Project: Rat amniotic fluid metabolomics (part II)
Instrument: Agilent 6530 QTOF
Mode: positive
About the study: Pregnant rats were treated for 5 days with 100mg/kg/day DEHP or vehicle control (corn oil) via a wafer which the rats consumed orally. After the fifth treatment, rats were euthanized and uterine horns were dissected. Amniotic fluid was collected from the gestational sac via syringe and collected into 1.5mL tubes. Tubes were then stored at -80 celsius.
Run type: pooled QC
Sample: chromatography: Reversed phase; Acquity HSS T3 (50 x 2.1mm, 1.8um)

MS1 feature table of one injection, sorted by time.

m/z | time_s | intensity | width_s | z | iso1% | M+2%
182.985 | 978 | 9.6e3 | 688 | - | - | -
129.025 | 979 | 2.6e3 | 16 | - | - | -
149.005 | 979 | 2.0e3 | 106 | - | - | -
168.984 | 980 | 3.9e3 | 40 | - | - | -
441.190 | 985 | 2.6e3 | 6 | 1 | 37 | -
140.989 | 986 | 3.3e3 | 11 | - | - | -
186.989 | 987 | 4.2e3 | 155 | - | - | -
168.986 | 988 | 3.3e3 | 10 | - | - | -
173.976 | 988 | 2.2e3 | 11 | - | - | -
140.962 | 988 | 2.2e3 | 4 | - | - | -
281.173 | 989 | 4.7e3 | 5 | - | - | -
239.132 | 989 | 3.3e3 | 4 | - | - | -
143.031 | 989 | 2.7e3 | 47 | - | - | -
409.164 | 989 | 8.6e3 | 5 | 1 | 29 | -
129.025 | 989 | 2.7e3 | 6 | - | - | -
156.993 | 989 | 1.9e3 | 10 | - | - | -
140.992 | 990 | 3.5e3 | 19 | - | - | -
151.036 | 990 | 2.5e3 | 159 | - | - | -
289.177 | 991 | 3.1e3 | 5 | 1 | 18 | -
136.044 | 993 | 1.9e3 | 8 | - | - | -
142.064 | 993 | 1.9e3 | 4 | - | - | -
271.088 | 995 | 2.1e3 | 6 | - | - | -
329.138 | 996 | 3.8e3 | 5 | - | - | -
136.038 | 996 | 2.1e3 | 5 | - | - | -
173.978 | 997 | 1.9e3 | 7 | - | - | -
156.991 | 999 | 2.3e3 | 10 | - | - | -
140.994 | 1001 | 3.2e3 | 8 | - | - | -
139.968 | 1001 | 3.0e3 | 189 | - | - | -
343.153 | 1002 | 3.7e3 | 5 | 1 | 26 | -
214.918 | 1002 | 2.4e3 | 66 | - | - | -
275.161 | 1002 | 2.2e3 | 5 | 1 | 27 | -
257.115 | 1005 | 6.5e3 | 7 | 1 | 20 | -
299.164 | 1005 | 2.9e3 | 6 | 1 | 20 | -
381.169 | 1007 | 8.0e3 | 5 | 1 | 23 | -
97.970 | 1008 | 5.7e3 | 469 | - | - | -
140.990 | 1009 | 3.2e3 | 2 | - | - | -
140.962 | 1011 | 2.1e3 | 5 | - | - | -
168.016 | 1012 | 2.3e3 | 72 | - | - | -
156.992 | 1012 | 2.1e3 | 23 | - | - | -
273.146 | 1012 | 3.0e3 | 5 | - | - | -
246.152 | 1013 | 4.0e3 | 7 | - | - | -
136.041 | 1013 | 2.2e3 | 20 | - | - | -
245.151 | 1014 | 5.4e3 | 5 | - | - | -
140.994 | 1014 | 3.8e3 | 5 | - | - | -
223.166 | 1015 | 2.1e3 | 4 | - | - | -
96.962 | 1016 | 4.6e3 | 631 | - | - | -
348.990 | 1016 | 2.9e3 | 8 | - | - | -
143.031 | 1016 | 2.5e3 | 36 | - | - | -
173.973 | 1016 | 2.0e3 | 3 | - | - | -
140.990 | 1017 | 3.8e3 | 5 | - | - | -
350.988 | 1017 | 2.9e3 | 8 | 1 | 16 | 36
214.919 | 1020 | 2.2e3 | 7 | - | - | -
257.169 | 1020 | 2.0e3 | 5 | - | - | -
194.116 | 1021 | 3.5e3 | 3 | - | - | -
391.210 | 1021 | 2.6e3 | 6 | 1 | 30 | -
170.988 | 1022 | 1.9e3 | 5 | - | - | -
273.111 | 1022 | 9.9e3 | 5 | 1 | 17 | -
142.967 | 1023 | 6.8e3 | 537 | - | - | -
140.991 | 1023 | 3.7e3 | 8 | - | - | -
259.096 | 1024 | 3.1e3 | 5 | - | - | -
144.984 | 1027 | 2.9e3 | 5 | - | - | -
249.113 | 1027 | 5.3e3 | 5 | - | - | -
129.026 | 1027 | 3.1e3 | 38 | - | - | -
331.154 | 1027 | 2.3e3 | 5 | - | - | -
207.138 | 1027 | 2.3e3 | 8 | - | - | -
222.960 | 1028 | 2.1e3 | 26 | - | - | -
271.187 | 1028 | 1.9e3 | 7 | - | - | -
170.992 | 1028 | 1.9e3 | 41 | - | - | -
923.017 | 1028 | 1.9e3 | 7 | - | - | -
206.154 | 1029 | 4.1e3 | 5 | - | - | -
228.136 | 1029 | 5.4e3 | 5 | 1 | 22 | -
302.270 | 1029 | 3.2e3 | 5 | - | - | -
200.025 | 1030 | 2.9e3 | 165 | - | - | -
371.184 | 1031 | 2.9e3 | 6 | - | - | -
194.118 | 1032 | 3.6e3 | 29 | 1 | 22 | -
140.962 | 1034 | 2.2e3 | 8 | - | - | -
275.162 | 1034 | 2.4e3 | 6 | - | - | -
271.168 | 1037 | 3.9e3 | 5 | - | - | -
826.076 | 1038 | 2.9e3 | 5 | 3 | 139 | -
230.248 | 1039 | 7.2e3 | 5 | 1 | 20 | -
195.583 | 1039 | 5.5e3 | 5 | - | - | -
282.203 | 1039 | 2.6e3 | 7 | - | - | -
273.146 | 1040 | 6.3e3 | 5 | 1 | 18 | -
376.261 | 1040 | 2.5e3 | 5 | 1 | 32 | -
233.154 | 1041 | 2.1e3 | 5 | - | - | -
156.992 | 1041 | 2.0e3 | 25 | - | - | -
491.181 | 1041 | 2.2e3 | 5 | 1 | 29 | 37
195.103 | 1042 | 9.4e3 | 6 | 1 | 19 | -
158.052 | 1043 | 4.2e3 | 6 | 2 | 15 | -
149.060 | 1043 | 2.3e3 | 9 | - | - | -
173.975 | 1044 | 2.2e3 | 63 | - | - | -
277.180 | 1045 | 2.3e3 | 5 | - | - | -
140.992 | 1046 | 4.0e3 | 10 | - | - | -
227.163 | 1046 | 3.1e3 | 5 | - | - | -
153.573 | 1046 | 7.3e3 | 5 | 2 | 24 | -
209.154 | 1046 | 2.6e3 | 5 | - | - | -
311.117 | 1046 | 2.6e3 | 4 | 1 | 26 | -
174.086 | 1047 | 2.1e3 | 5 | 2 | 30 | -
290.270 | 1047 | 1.0e4 | 5 | 1 | 24 | -
249.148 | 1047 | 6.6e3 | 6 | - | - | -
143.033 | 1047 | 2.3e3 | 8 | - | - | -
333.176 | 1048 | 2.4e3 | 6 | - | - | -
334.295 | 1051 | 2.0e3 | 5 | - | - | -
172.170 | 1053 | 8.4e3 | 5 | 1 | 17 | -
249.182 | 1055 | 2.2e3 | 4 | - | - | -
209.154 | 1055 | 1.9e3 | 3 | - | - | -
129.026 | 1056 | 3.2e3 | 26 | - | - | -
296.220 | 1057 | 3.4e3 | 6 | - | - | -
333.241 | 1058 | 5.5e3 | 5 | - | - | -
351.249 | 1058 | 2.2e3 | 4 | - | - | -
301.285 | 1058 | 2.0e3 | 7 | - | - | -
373.236 | 1059 | 2.9e3 | 5 | 1 | 26 | -
113.964 | 1060 | 4.9e3 | 526 | - | - | -
295.191 | 1061 | 7.2e3 | 6 | - | - | -
273.182 | 1061 | 5.9e3 | 5 | 1 | 21 | -
317.173 | 1061 | 5.6e3 | 5 | 1 | 24 | -
187.585 | 1061 | 2.6e3 | 5 | - | - | -
156.994 | 1061 | 2.1e3 | 7 | - | - | -
269.173 | 1062 | 4.2e3 | 7 | 1 | 16 | -
237.152 | 1062 | 2.5e3 | 4 | - | - | -
279.102 | 1062 | 2.3e3 | 6 | - | - | -
237.148 | 1062 | 2.6e3 | 6 | - | - | -
129.027 | 1064 | 2.9e3 | 15 | - | - | -
140.989 | 1064 | 4.0e3 | 6 | - | - | -
168.016 | 1064 | 2.3e3 | 53 | - | - | -
222.960 | 1064 | 2.2e3 | 78 | - | - | -
170.990 | 1066 | 1.9e3 | 13 | - | - | -
214.918 | 1068 | 2.8e3 | 87 | - | - | -
207.137 | 1068 | 2.4e3 | 5 | - | - | -
140.993 | 1070 | 4.2e3 | 27 | - | - | -
221.152 | 1071 | 2.2e3 | 8 | - | - | -
136.043 | 1072 | 1.9e3 | 21 | - | - | -
123.004 | 1073 | 5.2e3 | 526 | - | - | -
140.989 | 1073 | 4.0e3 | 5 | - | - | -
519.330 | 1073 | 9.8e3 | 5 | 1 | 33 | 8
409.259 | 1073 | 3.3e3 | 5 | 1 | 38 | -
173.975 | 1073 | 2.3e3 | 13 | - | - | -
581.300 | 1074 | 2.8e3 | 5 | 1 | 36 | -
479.337 | 1074 | 3.0e3 | 6 | 1 | 39 | -
245.115 | 1076 | 7.2e3 | 5 | - | - | -
151.036 | 1076 | 2.6e3 | 57 | - | - | -
140.961 | 1077 | 2.2e3 | 7 | - | - | -
280.189 | 1077 | 8.1e3 | 6 | 1 | 20 | 5
235.169 | 1077 | 2.4e3 | 4 | - | - | -
258.207 | 1077 | 2.4e3 | 5 | - | - | -
280.188 | 1078 | 7.3e3 | 7 | 1 | 23 | 6
200.024 | 1078 | 2.9e3 | 119 | - | - | -
301.134 | 1079 | 4.5e3 | 5 | - | - | -
129.126 | 1079 | 2.3e3 | 6 | - | - | -
111.117 | 1079 | 2.3e3 | 5 | - | - | -
148.581 | 1079 | 2.2e3 | 5 | - | - | -
168.023 | 1080 | 2.8e3 | 5 | - | - | -
660.167 | 1080 | 2.7e3 | 22 | 1 | 49 | -
291.193 | 1083 | 2.1e3 | 9 | - | - | -
156.991 | 1087 | 2.3e3 | 22 | - | - | -
194.118 | 1087 | 3.8e3 | 136 | - | - | -
129.027 | 1087 | 3.5e3 | 30 | - | - | -
140.990 | 1088 | 4.2e3 | 21 | - | - | -
168.020 | 1089 | 2.1e3 | 4 | - | - | -
170.989 | 1089 | 1.9e3 | 5 | - | - | -
136.036 | 1089 | 1.9e3 | 7 | - | - | -
111.117 | 1090 | 3.9e3 | 5 | - | - | -
301.134 | 1090 | 3.3e3 | 5 | 1 | 13 | -
186.987 | 1091 | 5.0e3 | 113 | - | - | -
199.169 | 1091 | 4.2e3 | 6 | - | - | -
360.183 | 1091 | 2.0e3 | 6 | - | - | -
148.581 | 1091 | 1.9e3 | 5 | - | - | -
651.221 | 1091 | 9.9e3 | 4 | 1 | 41 | 14
399.076 | 1091 | 7.0e3 | 5 | 1 | 27 | -
353.080 | 1091 | 3.3e3 | 5 | 1 | 22 | -
105.034 | 1091 | 2.5e3 | 5 | - | - | -
140.962 | 1091 | 2.5e3 | 6 | - | - | -
346.167 | 1091 | 2.0e3 | 5 | - | - | -
315.124 | 1092 | 9.9e3 | 5 | 1 | 25 | -
177.039 | 1092 | 7.2e3 | 5 | 2 | 25 | -
249.044 | 1092 | 3.5e3 | 5 | - | - | -
332.150 | 1092 | 2.8e3 | 6 | - | - | -
289.141 | 1093 | 1.9e3 | 4 | - | - | -
497.349 | 1094 | 2.0e3 | 5 | 1 | 36 | -
581.300 | 1094 | 2.0e3 | 5 | - | - | -
275.162 | 1094 | 3.5e3 | 5 | - | - | -
519.331 | 1094 | 2.8e3 | 5 | 1 | 42 | -
253.178 | 1094 | 2.2e3 | 6 | - | - | -
339.216 | 1095 | 2.0e3 | 4 | - | - | -
371.242 | 1095 | 1.9e3 | 8 | - | - | -
139.970 | 1096 | 2.4e3 | 19 | - | - | -
646.188 | 1098 | 2.3e3 | 7 | - | - | -
700.129 | 1098 | 2.1e3 | 5 | 1 | 48 | -
684.164 | 1098 | 7.6e3 | 5 | 1 | 45 | 11
348.080 | 1099 | 3.9e3 | 6 | 2 | 56 | -
614.178 | 1099 | 9.4e3 | 4 | - | - | -
674.130 | 1099 | 2.0e3 | 6 | 1 | 43 | -
155.029 | 1099 | 1.9e3 | 70 | - | - | -
347.221 | 1100 | 2.9e3 | 5 | - | - | -
173.975 | 1100 | 2.1e3 | 21 | - | - | -
614.166 | 1102 | 9.4e3 | 8 | 1 | 42 | -
273.113 | 1102 | 5.0e3 | 4 | - | - | -
633.256 | 1103 | 6.4e3 | 5 | 1 | 45 | 12
291.112 | 1103 | 2.1e3 | 10 | - | - | -
285.105 | 1103 | 5.8e3 | 5 | - | - | -
243.095 | 1103 | 3.6e3 | 5 | - | - | -
197.086 | 1103 | 3.1e3 | 5 | - | - | -
284.118 | 1103 | 2.4e3 | 6 | - | - | -
279.140 | 1103 | 2.4e3 | 3 | - | - | -
297.116 | 1103 | 2.3e3 | 5 | - | - | -
140.069 | 1104 | 2.5e3 | 128 | - | - | -
254.086 | 1104 | 2.3e3 | 5 | - | - | -
144.984 | 1104 | 3.3e3 | 88 | - | - | -
139.967 | 1105 | 2.3e3 | 5 | - | - | -
173.972 | 1105 | 1.9e3 | 5 | - | - | -
239.159 | 1106 | 2.4e3 | 14 | - | - | -
140.962 | 1106 | 3.0e3 | 8 | - | - | -
437.195 | 1107 | 8.9e3 | 5 | 1 | 27 | -
269.132 | 1108 | 3.1e3 | 9 | - | - | -
273.145 | 1110 | 5.2e3 | 5 | - | - | -
554.248 | 1110 | 2.0e3 | 8 | 1 | 36 | -
214.917 | 1111 | 2.7e3 | 7 | - | - | -
156.989 | 1113 | 2.2e3 | 12 | - | - | -
251.164 | 1114 | 2.1e3 | 2 | - | - | -
156.993 | 1116 | 2.1e3 | 8 | - | - | -
143.031 | 1116 | 2.9e3 | 81 | - | - | -
139.970 | 1117 | 2.5e3 | 38 | - | - | -
923.012 | 1117 | 1.9e3 | 149 | - | - | -
519.330 | 1117 | 2.2e3 | 5 | 1 | 35 | -
419.242 | 1118 | 3.9e3 | 5 | 1 | 27 | -
337.106 | 1118 | 2.4e3 | 9 | - | - | -
256.132 | 1119 | 2.3e3 | 5 | 1 | 29 | -
221.152 | 1119 | 2.0e3 | 7 | - | - | -
370.203 | 1119 | 1.9e3 | 5 | - | - | -
129.027 | 1120 | 3.3e3 | 43 | - | - | -
222.959 | 1121 | 2.2e3 | 50 | - | - | -
582.249 | 1121 | 2.0e3 | 5 | - | - | -
583.256 | 1121 | 7.7e3 | 4 | 1 | 40 | -
228.196 | 1121 | 4.1e3 | 6 | 1 | 17 | -
311.217 | 1121 | 2.1e3 | 7 | - | - | -
304.301 | 1122 | 3.2e3 | 7 | 1 | 30 | -
241.179 | 1123 | 2.3e3 | 5 | - | - | -
140.962 | 1124 | 2.9e3 | 12 | - | - | -
173.976 | 1124 | 2.2e3 | 4 | - | - | -
144.983 | 1125 | 3.0e3 | 18 | - | - | -
168.016 | 1125 | 2.5e3 | 95 | - | - | -
198.186 | 1126 | 8.8e3 | 5 | - | - | -
221.167 | 1126 | 2.1e3 | 3 | - | - | -
315.157 | 1126 | 2.7e3 | 6 | 1 | 19 | -
142.971 | 1127 | 5.7e3 | 108 | - | - | -
151.037 | 1127 | 2.8e3 | 71 | - | - | -
351.187 | 1128 | 4.5e3 | 4 | 1 | 20 | -
140.994 | 1129 | 4.8e3 | 30 | - | - | -
351.245 | 1130 | 2.6e3 | 4 | - | - | -
333.241 | 1131 | 5.4e3 | 4 | 1 | 24 | -
121.098 | 1131 | 2.3e3 | 4 | - | - | -
278.209 | 1131 | 6.6e3 | 7 | - | - | -
145.087 | 1131 | 2.8e3 | 4 | - | - | -
310.235 | 1132 | 9.8e3 | 6 | - | - | -
153.591 | 1132 | 6.2e3 | 4 | - | - | -
153.127 | 1132 | 5.3e3 | 5 | 1 | 19 | -
256.227 | 1132 | 4.4e3 | 6 | - | - | -
311.232 | 1132 | 4.0e3 | 2 | - | - | -
144.585 | 1132 | 1.0e4 | 5 | - | - | -
135.117 | 1132 | 6.9e3 | 5 | 1 | 14 | -
174.103 | 1132 | 2.2e3 | 5 | 2 | 26 | -
210.191 | 1132 | 2.1e3 | 6 | - | - | -
143.029 | 1133 | 2.3e3 | 11 | - | - | -
156.989 | 1134 | 2.3e3 | 7 | - | - | -
519.330 | 1135 | 1.1e4 | 6 | 1 | 37 | -
319.202 | 1136 | 3.5e3 | 4 | 1 | 23 | -
581.301 | 1136 | 6.9e3 | 5 | 1 | 32 | -
479.337 | 1136 | 6.8e3 | 5 | 1 | 35 | 9
252.127 | 1136 | 2.9e3 | 7 | - | - | -
461.327 | 1136 | 2.6e3 | 4 | 1 | 30 | -
315.157 | 1137 | 2.2e3 | 6 | - | - | -
140.991 | 1137 | 4.8e3 | 2 | - | - | -
241.174 | 1137 | 2.0e3 | 7 | - | - | -
265.178 | 1138 | 4.9e3 | 8 | 1 | 19 | -
347.183 | 1141 | 2.6e3 | 6 | - | - | -
156.991 | 1141 | 2.3e3 | 18 | - | - | -
243.137 | 1143 | 2.4e3 | 10 | - | - | -
173.972 | 1143 | 2.0e3 | 8 | - | - | -
630.193 | 1144 | 2.2e3 | 5 | 1 | 43 | -
343.295 | 1144 | 8.1e3 | 5 | 1 | 26 | -
365.277 | 1144 | 4.6e3 | 5 | 1 | 27 | -
173.974 | 1144 | 2.2e3 | 43 | - | - | -
265.167 | 1146 | 4.1e3 | 6 | 1 | 28 | -
140.962 | 1146 | 2.6e3 | 13 | - | - | -
135.116 | 1147 | 7.1e3 | 5 | 1 | 18 | -
244.226 | 1147 | 2.0e3 | 6 | - | - | -
95.085 | 1147 | 1.9e3 | 5 | - | - | -
153.591 | 1147 | 6.4e3 | 5 | 2 | 20 | -
153.127 | 1147 | 5.5e3 | 5 | - | - | -
174.105 | 1148 | 3.6e3 | 5 | - | - | -
145.087 | 1148 | 3.1e3 | 5 | - | - | -
121.097 | 1148 | 2.4e3 | 4 | - | - | -
97.970 | 1151 | 4.5e3 | 154 | - | - | -
142.032 | 1151 | 2.7e3 | 6 | - | - | -
253.174 | 1151 | 1.9e3 | 18 | - | - | -
233.189 | 1152 | 3.3e3 | 5 | - | - | -
299.162 | 1154 | 4.0e3 | 4 | - | - | -
140.962 | 1155 | 2.8e3 | 3 | - | - | -
273.183 | 1158 | 7.2e3 | 7 | 1 | 22 | -
143.031 | 1158 | 2.6e3 | 39 | - | - | -
173.974 | 1159 | 2.0e3 | 16 | - | - | -
319.224 | 1159 | 1.9e3 | 25 | 1 | 27 | -
253.202 | 1161 | 2.3e3 | 4 | - | - | -
309.206 | 1163 | 7.4e3 | 5 | 1 | 23 | -
332.192 | 1163 | 3.5e3 | 6 | 1 | 31 | -
235.167 | 1163 | 2.4e3 | 10 | - | - | -
194.595 | 1163 | 2.2e3 | 4 | - | - | -
512.338 | 1166 | 4.3e3 | 5 | 1 | 26 | -
275.646 | 1166 | 3.4e3 | 5 | 2 | 35 | -
156.991 | 1166 | 2.8e3 | 39 | - | - | -
337.109 | 1167 | 2.2e3 | 25 | - | - | -
307.095 | 1168 | 2.0e3 | 5 | - | - | -
726.787 | 1169 | 2.9e3 | 8 | - | - | -
727.188 | 1169 | 2.4e3 | 5 | - | - | -
726.588 | 1169 | 2.9e3 | 7 | - | - | -
101.964 | 1169 | 2.6e3 | 130 | - | - | -
726.987 | 1169 | 2.4e3 | 8 | - | - | -
267.193 | 1171 | 3.4e3 | 11 | - | - | -
251.200 | 1172 | 6.1e3 | 5 | 1 | 17 | -
173.972 | 1172 | 1.9e3 | 11 | - | - | -
289.178 | 1172 | 4.6e3 | 5 | 1 | 19 | -
606.332 | 1173 | 8.6e3 | 5 | 1 | 40 | 11
597.330 | 1173 | 2.4e3 | 5 | 1 | 44 | -
309.203 | 1174 | 2.1e3 | 5 | - | - | -
325.206 | 1175 | 2.1e3 | 6 | - | - | -
384.215 | 1175 | 2.5e3 | 5 | - | - | -
614.266 | 1176 | 2.0e3 | 2 | - | - | -
582.248 | 1176 | 1.9e3 | 7 | - | - | -
583.256 | 1177 | 9.2e3 | 6 | 1 | 38 | 12
185.589 | 1177 | 3.7e3 | 5 | 2 | 40 | -
277.184 | 1177 | 2.8e3 | 5 | - | - | -
613.266 | 1177 | 4.6e3 | 6 | 1 | 34 | -
277.180 | 1177 | 2.6e3 | 5 | - | - | -
178.582 | 1177 | 2.3e3 | 5 | - | - | -
393.163 | 1178 | 2.4e3 | 5 | - | - | -
194.594 | 1178 | 2.3e3 | 5 | - | - | -
332.330 | 1178 | 3.2e3 | 4 | 1 | 29 | -
501.319 | 1179 | 3.3e3 | 4 | 1 | 30 | -
479.337 | 1179 | 3.3e3 | 5 | 1 | 33 | -
139.970 | 1181 | 2.3e3 | 28 | - | - | -
173.974 | 1182 | 1.9e3 | 12 | - | - | -
140.990 | 1182 | 4.9e3 | 5 | - | - | -
325.201 | 1182 | 3.3e3 | 9 | - | - | -
249.182 | 1182 | 2.1e3 | 16 | - | - | -
221.151 | 1182 | 2.1e3 | 6 | - | - | -
178.093 | 1183 | 5.9e3 | 4 | - | - | -
178.590 | 1183 | 2.0e3 | 5 | - | - | -
349.062 | 1183 | 3.8e3 | 5 | 1 | 19 | -
258.279 | 1184 | 7.3e3 | 5 | 1 | 15 | -
142.031 | 1186 | 2.7e3 | 5 | - | - | -
319.225 | 1186 | 2.2e3 | 24 | - | - | -
253.181 | 1187 | 2.1e3 | 4 | - | - | -
101.965 | 1187 | 2.6e3 | 32 | - | - | -
253.177 | 1187 | 2.6e3 | 11 | - | - | -
389.269 | 1189 | 2.7e3 | 4 | - | - | -
179.589 | 1190 | 1.1e4 | 5 | 2 | 27 | -
57.071 | 1190 | 1.9e3 | 6 | - | - | -
363.149 | 1190 | 4.0e3 | 5 | 1 | 21 | -
358.170 | 1190 | 4.0e3 | 5 | - | - | -
317.146 | 1190 | 3.4e3 | 5 | - | - | -
159.071 | 1190 | 2.6e3 | 4 | - | - | -
265.179 | 1190 | 2.1e3 | 7 | - | - | -
296.222 | 1191 | 2.4e3 | 6 | - | - | -
297.233 | 1191 | 1.9e3 | 8 | - | - | -
257.110 | 1191 | 2.9e3 | 6 | - | - | -
797.483 | 1191 | 2.2e3 | 5 | 1 | 53 | -
299.121 | 1192 | 4.5e3 | 5 | 1 | 22 | -
311.130 | 1192 | 2.3e3 | 5 | - | - | -
301.180 | 1192 | 8.8e3 | 7 | 2 | 38 | -
253.152 | 1192 | 2.0e3 | 4 | - | - | -
191.179 | 1192 | 1.9e3 | 4 | - | - | -
691.444 | 1193 | 6.3e3 | 4 | 1 | 48 | 15
613.286 | 1193 | 2.1e3 | 6 | - | - | -
506.340 | 1193 | 2.1e3 | 5 | - | - | -
321.695 | 1193 | 2.0e3 | 5 | - | - | -
520.838 | 1193 | 7.6e3 | 4 | 2 | 71 | -
463.344 | 1193 | 7.1e3 | 5 | 1 | 35 | 9
445.332 | 1193 | 7.0e3 | 5 | 1 | 34 | -
961.697 | 1193 | 4.6e3 | 4 | 1 | 51 | 26
624.317 | 1193 | 4.5e3 | 6 | 1 | 49 | 50
565.803 | 1193 | 4.0e3 | 5 | - | - | -
526.410 | 1193 | 3.9e3 | 4 | - | - | -
512.398 | 1193 | 2.8e3 | 4 | - | - | -
774.490 | 1193 | 2.7e3 | 3 | 2 | 85 | -
740.493 | 1193 | 2.5e3 | 3 | 2 | 92 | -
569.298 | 1193 | 2.5e3 | 5 | 1 | 42 | -
981.668 | 1193 | 2.3e3 | 4 | 1 | 42 | -
335.221 | 1193 | 2.3e3 | 13 | - | - | -
561.295 | 1193 | 2.2e3 | 5 | - | - | -
522.330 | 1193 | 2.2e3 | 3 | - | - | -
379.247 | 1193 | 2.0e3 | 5 | 1 | 32 | -
597.331 | 1194 | 9.7e3 | 6 | 1 | 52 | 19
622.304 | 1194 | 4.9e3 | 5 | 1 | 50 | -
519.309 | 1194 | 3.8e3 | 6 | 1 | 37 | -
805.478 | 1194 | 1.9e3 | 4 | 2 | 90 | -
583.290 | 1194 | 1.9e3 | 5 | 1 | 46 | -
612.294 | 1194 | 4.2e3 | 5 | - | - | -
596.304 | 1194 | 2.3e3 | 6 | - | - | -
335.226 | 1195 | 2.1e3 | 18 | - | - | -
355.260 | 1197 | 2.4e3 | 3 | 1 | 35 | -
